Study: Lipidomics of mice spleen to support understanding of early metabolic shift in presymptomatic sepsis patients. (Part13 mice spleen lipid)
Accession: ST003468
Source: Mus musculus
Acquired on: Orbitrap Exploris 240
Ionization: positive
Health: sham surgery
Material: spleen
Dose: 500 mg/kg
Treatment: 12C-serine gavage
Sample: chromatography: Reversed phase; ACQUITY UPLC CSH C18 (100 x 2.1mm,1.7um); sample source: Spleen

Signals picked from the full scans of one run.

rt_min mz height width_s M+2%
0.55 243.183 1.9e7 3 -
0.55 384.772 1.4e7 3 -
0.55 485.358 1.3e7 3 -
0.56 202.180 4.1e7 3 -
0.56 564.359 4.6e6 3 -
0.56 608.385 3.9e6 3 -
0.56 652.411 2.8e6 3 -
0.56 302.196 2.5e6 3 -
0.57 344.228 2.7e7 3 8
0.57 388.254 2.1e7 3 -
0.57 327.201 1.8e7 3 -
0.57 432.280 1.4e7 3 -
0.57 321.131 1.2e7 3 -
0.57 365.157 1.0e7 3 -
0.57 476.306 8.6e6 3 -
0.57 520.332 6.3e6 3 7
0.57 305.157 6.1e6 3 -
0.57 409.183 5.5e6 3 -
0.57 371.227 4.9e6 3 -
0.57 453.209 3.0e6 2 -
0.57 261.131 2.7e6 3 -
0.57 349.183 2.6e6 3 -
0.58 316.212 5.7e7 3 2
0.58 283.175 3.7e7 3 -
0.58 300.201 1.5e7 3 -
0.58 300.217 1.0e7 3 -
0.58 239.149 9.9e6 3 -
0.58 277.105 4.5e6 3 -
0.58 272.186 4.4e6 3 -
0.58 230.175 4.3e6 3 -
0.58 526.361 3.5e6 3 -
0.59 599.390 1.8e7 3 -
0.59 348.210 5.0e6 4 -
0.59 460.254 3.5e6 3 -
0.59 513.353 3.4e6 2 -
0.59 309.127 2.4e6 2 -
0.59 248.222 2.2e6 3 -
0.60 221.111 2.0e8 3 4
0.60 202.078 1.9e7 5 -
0.60 441.788 9.6e6 3 -
0.60 882.568 4.2e6 2 -
0.60 416.228 2.2e6 3 -
0.62 238.099 8.0e8 4 33
0.62 207.057 4.0e7 4 33
0.62 220.089 2.5e7 4 26
0.62 203.086 3.2e6 5 -
0.62 574.286 2.4e6 2 -
0.63 583.377 4.9e6 3 -
0.64 430.243 2.4e7 5 3
0.65 221.074 4.5e6 5 -
0.66 219.174 3.2e6 5 -
0.66 292.263 2.8e6 5 -
0.67 713.422 6.2e6 6 12
0.67 344.207 2.8e6 5 -
0.70 439.101 2.2e6 4 40
0.71 205.079 1.1e8 3 4
0.71 471.073 1.3e7 3 51
0.71 267.001 5.9e6 4 -
0.71 268.999 2.6e6 5 -
0.72 449.349 2.2e7 4 -
0.72 393.286 1.0e7 3 -
0.72 376.259 7.0e6 3 -
0.72 477.380 2.3e6 4 -
0.73 460.269 1.6e8 5 5
0.73 453.167 2.1e7 4 8
0.73 437.193 1.1e7 5 -
0.73 652.303 7.2e6 3 41
0.73 219.095 3.7e6 3 -
0.73 619.284 3.7e6 3 -
0.73 446.253 3.5e6 5 -
0.75 415.211 7.1e8 3 4
0.75 488.300 3.7e8 3 5
0.75 432.238 2.1e8 3 5
0.75 474.285 4.7e7 5 6
0.75 846.442 3.3e7 3 17
0.75 202.078 2.0e7 4 -
0.75 281.138 1.8e7 3 -
0.75 295.118 1.2e7 3 -
0.75 458.253 1.2e7 3 -
0.75 397.201 1.0e7 3 -
0.75 299.121 9.9e6 4 -
0.75 502.316 6.2e6 4 -
0.75 516.332 4.9e6 3 -
0.75 867.372 4.5e6 3 -
0.75 203.086 4.2e6 4 -
0.75 851.398 3.1e6 3 -
0.75 281.111 2.5e6 4 -
0.76 736.354 4.1e6 4 33
0.77 250.119 2.0e7 3 -
0.77 223.064 2.7e6 5 -
0.85 288.253 2.6e6 4 -
0.86 245.111 7.6e6 3 4
0.87 470.290 3.3e6 4 -
0.89 506.267 4.0e6 3 30
0.89 223.064 3.3e6 4 -
0.89 433.178 3.0e6 3 31
0.90 266.150 3.4e6 3 -
0.90 210.087 2.8e6 3 -
0.94 288.253 3.2e6 3 1
1.00 568.340 5.4e6 4 6
